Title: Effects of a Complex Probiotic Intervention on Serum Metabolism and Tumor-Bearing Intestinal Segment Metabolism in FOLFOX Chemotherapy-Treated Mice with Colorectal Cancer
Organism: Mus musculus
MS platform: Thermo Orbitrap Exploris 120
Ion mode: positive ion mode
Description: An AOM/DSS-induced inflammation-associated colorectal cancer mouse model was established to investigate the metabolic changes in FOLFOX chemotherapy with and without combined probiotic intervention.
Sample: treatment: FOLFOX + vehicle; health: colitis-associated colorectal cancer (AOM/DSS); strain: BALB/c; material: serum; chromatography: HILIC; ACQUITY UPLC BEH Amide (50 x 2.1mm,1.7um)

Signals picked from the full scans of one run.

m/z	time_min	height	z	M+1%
100.112	2.82	6.3e4	-	-
310.235	2.82	6.0e4	-	-
177.007	2.82	6.0e4	-	-
281.090	2.82	5.4e4	-	-
105.066	2.82	5.4e4	-	-
350.112	2.82	5.2e4	-	-
263.176	2.82	4.4e4	-	-
140.002	2.84	2.5e6	-	-
259.115	2.84	1.5e6	-	-
165.051	2.84	9.4e5	-	-
278.076	2.84	8.5e5	-	-
158.012	2.84	7.6e5	-	-
275.089	2.84	5.1e5	-	-
127.098	2.84	5.1e5	-	-
294.050	2.84	3.1e5	-	-
103.087	2.84	2.3e5	-	-
165.066	2.84	2.1e5	-	-
99.092	2.84	1.8e5	-	-
98.071	2.84	1.6e5	-	-
402.098	2.84	1.6e5	-	-
126.066	2.84	1.2e5	-	-
197.140	2.84	1.1e5	-	-
386.288	2.84	1.0e5	-	-
99.055	2.84	9.7e4	-	-
198.124	2.84	9.3e4	-	-
292.127	2.84	8.3e4	-	-
436.218	2.84	8.2e4	-	-
104.992	2.84	8.2e4	-	-
88.087	2.84	5.4e4	-	-
297.991	2.84	5.1e4	-	-
175.144	2.84	4.8e4	-	-
133.032	2.85	1.9e6	1	5
428.301	2.85	9.1e5	-	-
104.053	2.85	8.2e5	-	-
120.048	2.85	5.9e5	-	-
89.035	2.85	5.7e5	-	-
344.032	2.85	4.5e5	-	-
102.037	2.85	2.8e5	-	-
148.043	2.85	1.9e5	-	-
97.040	2.85	1.8e5	-	-
102.055	2.85	1.7e5	-	-
116.082	2.85	1.6e5	-	-
136.062	2.85	1.4e5	-	-
129.102	2.85	1.2e5	-	-
128.082	2.85	8.1e4	-	-
127.050	2.85	7.9e4	-	-
112.050	2.85	6.8e4	-	-
125.107	2.85	6.6e4	-	-
148.097	2.86	7.3e5	-	-
256.094	2.86	7.3e5	-	-
246.134	2.86	7.1e5	-	-
184.073	2.86	4.2e5	-	-
221.092	2.86	3.1e5	-	-
217.118	2.86	3.0e5	-	-
255.074	2.86	3.0e5	-	-
245.150	2.86	2.7e5	-	-
297.121	2.86	2.6e5	-	-
144.982	2.86	2.5e5	-	-
218.093	2.86	1.9e5	-	-
525.102	2.86	1.7e5	-	-
163.050	2.86	1.3e5	-	-
84.044	2.86	1.2e5	-	-
146.980	2.86	1.2e5	-	-
225.207	2.86	9.6e4	-	-
179.118	2.86	8.7e4	-	-
175.985	2.86	7.9e4	-	-
413.997	2.87	1.1e6	1	8
496.340	2.87	5.0e5	1	22
582.547	2.87	3.9e5	1	49
786.601	2.87	3.6e5	1	43
288.983	2.87	3.6e5	-	-
524.371	2.87	3.6e5	-	-
396.023	2.87	3.5e5	-	-
246.022	2.87	2.7e5	-	-
189.018	2.87	2.0e5	-	-
806.569	2.87	1.7e5	-	-
144.066	2.87	1.7e5	-	-
719.554	2.87	1.6e5	-	-
257.116	2.87	1.6e5	-	-
170.092	2.87	1.5e5	-	-
207.028	2.87	1.5e5	-	-
242.079	2.87	1.5e5	-	-
632.161	2.87	1.3e5	-	-
916.060	2.87	1.2e5	-	-
843.569	2.87	9.6e4	-	-
447.221	2.87	9.4e4	-	-
650.117	2.87	9.2e4	-	-
219.076	2.87	8.6e4	-	-
273.006	2.87	8.6e4	-	-
291.017	2.87	8.2e4	-	-
463.195	2.87	8.1e4	-	-
666.029	2.87	7.2e4	-	-
1018.152	2.88	3.0e6	1	30
108.011	2.88	2.5e6	-	-
1143.166	2.88	2.3e6	1	45
773.077	2.88	2.3e6	1	19
523.049	2.88	1.5e6	1	14
697.101	2.88	1.5e6	1	60
768.121	2.88	1.5e6	1	60
127.021	2.88	1.4e6	-	-
148.004	2.88	1.4e6	-	-
395.025	2.88	1.2e6	-	-
688.588	2.88	1.2e6	1	67
822.116	2.88	1.0e6	1	64
398.033	2.88	1.0e6	-	-
813.602	2.88	9.1e5	1	66
204.995	2.88	8.1e5	-	-
884.623	2.88	7.6e5	1	74
893.136	2.88	7.4e5	-	-
127.019	2.88	7.4e5	-	-
947.131	2.88	7.2e5	1	85
387.036	2.88	7.2e5	2	34
539.022	2.88	7.0e5	-	-
143.048	2.88	6.4e5	-	-
518.092	2.88	6.4e5	-	-
163.978	2.88	6.2e5	-	-
1001.125	2.88	6.0e5	-	-
648.063	2.88	5.8e5	1	27
697.602	2.88	5.4e5	-	-
768.623	2.88	5.0e5	-	-
707.563	2.88	4.8e5	1	57
630.073	2.88	4.6e5	-	-
1023.104	2.88	4.6e5	1	31
699.576	2.88	4.5e5	2	49
824.591	2.88	4.4e5	1	69
758.570	2.88	4.2e5	1	40
637.070	2.88	3.8e5	-	-
270.010	2.88	3.8e5	-	-
167.048	2.88	3.7e5	-	-
703.575	2.88	3.7e5	1	47
645.055	2.88	3.6e5	2	40
822.616	2.88	3.5e5	-	-
770.070	2.88	3.4e5	1	64
634.594	2.88	3.3e5	-	-
223.006	2.88	3.1e5	-	-
330.010	2.88	3.1e5	-	-
789.048	2.88	3.1e5	1	28
388.034	2.88	3.0e5	2	39
832.578	2.88	3.0e5	1	63
762.083	2.88	2.9e5	2	72
896.081	2.88	2.8e5	-	-
888.096	2.88	2.8e5	-	-
638.068	2.88	2.6e5	-	-
574.559	2.88	2.5e5	1	45
553.314	2.88	2.5e5	-	-
520.039	2.88	2.5e5	-	-
887.099	2.88	2.5e5	-	-
914.062	2.88	2.4e5	-	-
306.994	2.88	2.4e5	-	-
895.084	2.88	2.3e5	2	63
664.032	2.88	2.3e5	-	-
815.101	2.88	2.2e5	-	-
1021.090	2.88	2.2e5	-	-
398.020	2.88	2.2e5	-	-
646.054	2.88	2.1e5	-	-
395.525	2.88	2.1e5	-	-
957.591	2.88	2.1e5	1	79
80.964	2.88	2.0e5	-	-
585.555	2.88	2.0e5	1	43
457.532	2.88	1.9e5	-	-
950.603	2.88	1.6e5	-	-
541.019	2.88	1.6e5	-	-
507.146	2.88	1.6e5	-	-
825.094	2.88	1.5e5	-	-
1039.080	2.88	1.5e5	-	-
520.340	2.88	1.5e5	-	-
656.047	2.88	1.5e5	-	-
898.086	2.88	1.5e5	1	66
332.517	2.88	1.4e5	-	-
718.555	2.88	1.4e5	-	-
781.061	2.88	1.4e5	-	-
782.060	2.88	1.3e5	2	111
657.046	2.88	1.3e5	-	-
1148.118	2.88	1.3e5	-	-
1013.113	2.88	1.2e5	-	-
230.044	2.88	1.2e5	-	-
273.018	2.88	1.1e5	-	-
400.030	2.88	1.1e5	-	-
583.048	2.88	1.1e5	-	-
314.033	2.88	1.0e5	-	-
960.594	2.88	9.9e4	-	-
844.569	2.88	9.8e4	-	-
144.033	2.88	6.7e4	-	-
238.191	2.88	6.5e4	-	-
274.165	2.89	4.0e5	-	-
143.118	2.89	3.5e5	-	-
710.568	2.89	1.5e5	1	54
593.539	2.89	1.4e5	1	47
708.063	2.89	1.4e5	-	-
111.092	2.89	1.1e5	-	-
234.087	2.89	8.7e4	-	-
506.278	2.89	6.4e4	-	-
157.097	2.90	2.6e6	1	8
168.044	2.90	1.5e6	-	-
171.076	2.90	1.3e6	1	8
156.077	2.90	6.0e5	-	-
190.082	2.90	2.7e5	-	-
205.999	2.90	2.1e5	-	-
88.039	2.90	1.9e5	-	-
249.098	2.90	1.4e5	-	-
236.103	2.90	1.2e5	-	-
162.076	2.90	1.1e5	-	-
906.077	2.90	9.4e4	1	85
145.097	2.90	8.3e4	-	-
147.113	2.91	2.0e6	-	-
267.095	2.91	1.6e6	1	11
106.086	2.91	1.4e6	-	-
219.027	2.91	1.4e6	-	-
283.069	2.91	1.2e6	1	14
276.101	2.91	1.0e6	-	-
139.058	2.91	9.5e5	-	-
266.054	2.91	5.8e5	1	11
116.071	2.91	5.5e5	-	-
160.037	2.91	5.2e5	-	-
250.080	2.91	5.1e5	-	-
133.097	2.91	4.7e5	-	-
101.071	2.91	4.2e5	-	-
244.108	2.91	3.6e5	1	15
168.077	2.91	3.6e5	-	-
425.251	2.91	3.3e5	-	-
469.047	2.91	3.2e5	-	-
84.081	2.91	2.9e5	-	-
160.097	2.91	2.6e5	-	-
115.087	2.91	2.0e5	-	-
176.011	2.91	1.8e5	-	-
249.085	2.91	1.6e5	-	-
161.129	2.91	1.1e5	-	-
180.087	2.91	9.8e4	-	-
309.166	2.91	9.8e4	-	-
100.112	2.91	6.3e4	-	-
125.108	2.91	5.4e4	-	-
391.102	2.93	2.9e6	1	13
137.071	2.93	1.9e6	1	8
406.080	2.93	1.0e6	-	-
390.106	2.93	6.5e5	-	-
279.039	2.93	5.9e5	-	-
344.032	2.93	5.7e5	-	-
359.125	2.93	4.2e5	1	15
153.088	2.93	4.2e5	-	-
263.074	2.93	3.3e5	-	-
318.059	2.93	3.2e5	1	17
302.085	2.93	3.1e5	-	-
363.090	2.93	2.2e5	-	-
430.162	2.93	2.1e5	-	-
328.055	2.93	2.1e5	-	-
189.160	2.93	2.1e5	-	-
286.090	2.93	2.0e5	-	-
111.017	2.93	1.8e5	-	-
379.064	2.93	1.7e5	-	-
302.064	2.93	1.6e5	-	-
386.124	2.93	1.3e5	-	-
288.087	2.93	1.2e5	-	-
277.090	2.93	1.1e5	-	-
279.048	2.93	9.9e4	-	-
158.996	2.93	9.6e4	-	-
289.072	2.93	7.5e4	-	-
288.144	2.93	7.5e4	-	-
202.108	2.93	6.8e4	-	-
330.098	2.93	6.3e4	-	-
303.067	2.93	6.1e4	-	-
158.154	2.93	6.0e4	-	-
192.098	2.93	5.1e4	-	-
275.278	2.93	5.0e4	-	-
243.095	2.94	1.4e6	-	-
72.081	2.94	1.3e6	-	-
259.069	2.94	3.0e5	-	-
97.076	2.94	2.8e5	-	-
180.049	2.94	1.9e5	-	-
365.047	2.94	1.6e5	-	-
349.073	2.94	1.6e5	-	-
307.026	2.94	1.4e5	-	-
323.000	2.94	1.3e5	-	-
420.016	2.94	1.2e5	-	-
260.149	2.94	1.1e5	-	-
280.103	2.94	8.6e4	-	-
204.087	2.94	8.1e4	-	-
547.174	2.94	6.9e4	-	-
158.165	2.94	6.2e4	-	-
111.066	2.94	5.7e4	-	-
292.127	2.94	5.5e4	-	-
113.107	2.94	4.7e4	-	-
130.098	2.95	3.6e5	-	-
472.327	2.95	3.2e5	-	-
453.285	2.95	2.2e5	-	-
74.024	2.95	1.3e5	-	-
105.068	2.95	9.9e4	-	-
241.093	2.95	9.0e4	-	-
139.123	2.95	6.7e4	-	-
170.129	2.95	5.9e4	-	-
232.118	2.95	4.6e4	-	-
156.113	2.95	4.6e4	-	-
169.058	2.96	1.5e6	-	-
129.066	2.96	1.5e6	-	-
147.077	2.96	1.1e6	-	-
148.097	2.96	1.0e6	1	7
227.103	2.96	6.4e5	1	12
145.134	2.96	5.5e5	-	-
185.032	2.96	5.5e5	-	-
262.165	2.96	4.5e5	-	-
184.090	2.96	4.2e5	1	13
196.023	2.96	2.8e5	-	-
130.050	2.96	2.2e5	-	-
169.986	2.96	2.0e5	-	-
241.080	2.96	1.9e5	-	-
185.960	2.96	1.6e5	-	-
309.138	2.96	1.0e5	-	-
184.045	2.96	9.5e4	-	-
86.060	2.96	9.2e4	-	-
257.053	2.96	8.9e4	-	-
303.087	2.96	7.6e4	-	-
408.180	2.96	6.2e4	-	-
133.080	2.96	5.6e4	-	-
104.992	2.96	5.5e4	-	-
305.084	2.96	4.7e4	-	-
327.078	2.96	4.5e4	-	-
141.066	2.96	4.3e4	-	-
119.090	2.97	2.9e6	1	8
162.113	2.97	6.7e5	-	-
375.099	2.97	6.4e5	-	-
402.285	2.97	5.9e5	-	-
200.023	2.97	3.3e5	-	-
216.054	2.97	3.1e5	-	-
446.136	2.97	2.7e5	-	-
228.098	2.97	2.3e5	-	-
402.098	2.97	2.2e5	-	-
200.077	2.97	1.6e5	-	-
144.138	2.97	1.5e5	-	-
180.979	2.97	1.5e5	-	-
234.027	2.97	1.3e5	-	-
228.196	2.97	1.1e5	-	-
337.143	2.97	1.0e5	-	-
172.097	2.97	1.0e5	-	-
142.086	2.97	9.6e4	-	-
182.032	2.97	8.4e4	-	-
288.253	2.97	8.1e4	-	-
80.050	2.97	7.1e4	-	-
184.003	2.97	6.8e4	-	-
517.173	2.97	6.7e4	-	-
810.603	2.97	5.9e4	-	-
391.284	2.97	5.4e4	-	-
199.108	2.97	4.9e4	-	-
144.102	2.99	3.6e5	-	-
262.038	2.99	2.0e5	-	-
304.061	2.99	1.5e5	-	-
380.256	2.99	1.3e5	-	-
197.140	2.99	1.2e5	-	-
293.064	2.99	8.7e4	-	-
124.087	2.99	5.8e4	-	-
241.155	3.00	1.5e6	-	-
276.181	3.00	1.3e6	-	-
121.105	3.00	1.2e5	-	-
611.185	3.00	5.1e4	-	-
530.293	3.01	2.1e6	-	-
267.111	3.01	1.5e6	1	12
568.249	3.01	7.8e5	-	-
85.029	3.01	4.6e5	-	-
201.934	3.01	4.0e5	-	-
182.081	3.01	3.6e5	-	-
226.084	3.01	3.2e5	-	-
205.121	3.01	3.1e5	-	-
145.050	3.01	2.9e5	-	-
196.952	3.01	2.7e5	-	-
313.900	3.01	1.5e5	-	-
432.841	3.01	1.3e5	-	-
387.877	3.01	1.2e5	-	-
333.793	3.01	1.0e5	-	-
164.128	3.01	1.0e5	-	-
277.105	3.01	9.4e4	-	-
193.998	3.02	3.1e6	1	5
397.114	3.02	1.8e6	1	13
294.929	3.02	1.1e6	-	-
279.110	3.02	1.0e6	-	-
291.975	3.02	6.2e5	-	-
278.952	3.02	5.5e5	-	-
429.887	3.02	3.0e5	-	-
422.059	3.02	2.5e5	-	-
347.941	3.02	2.4e5	-	-
226.105	3.02	2.3e5	-	-
324.082	3.02	2.2e5	-	-
672.698	3.02	2.0e5	-	-
293.973	3.02	2.0e5	-	-
296.927	3.02	2.0e5	-	-
474.907	3.02	1.8e5	-	-
527.865	3.02	1.8e5	-	-
249.964	3.02	1.5e5	-	-
312.902	3.02	1.3e5	-	-
208.014	3.02	1.3e5	-	-
550.677	3.02	1.3e5	-	-
411.877	3.02	1.2e5	-	-
299.911	3.02	1.1e5	-	-
178.951	3.02	1.1e5	-	-
179.982	3.02	1.1e5	-	-
180.966	3.02	1.1e5	-	-
259.958	3.02	1.1e5	-	-
221.957	3.02	9.3e4	-	-
352.894	3.02	9.1e4	-	-
494.768	3.02	8.7e4	-	-
365.157	3.02	8.6e4	-	-
605.403	3.02	7.4e4	-	-
314.898	3.02	6.8e4	-	-
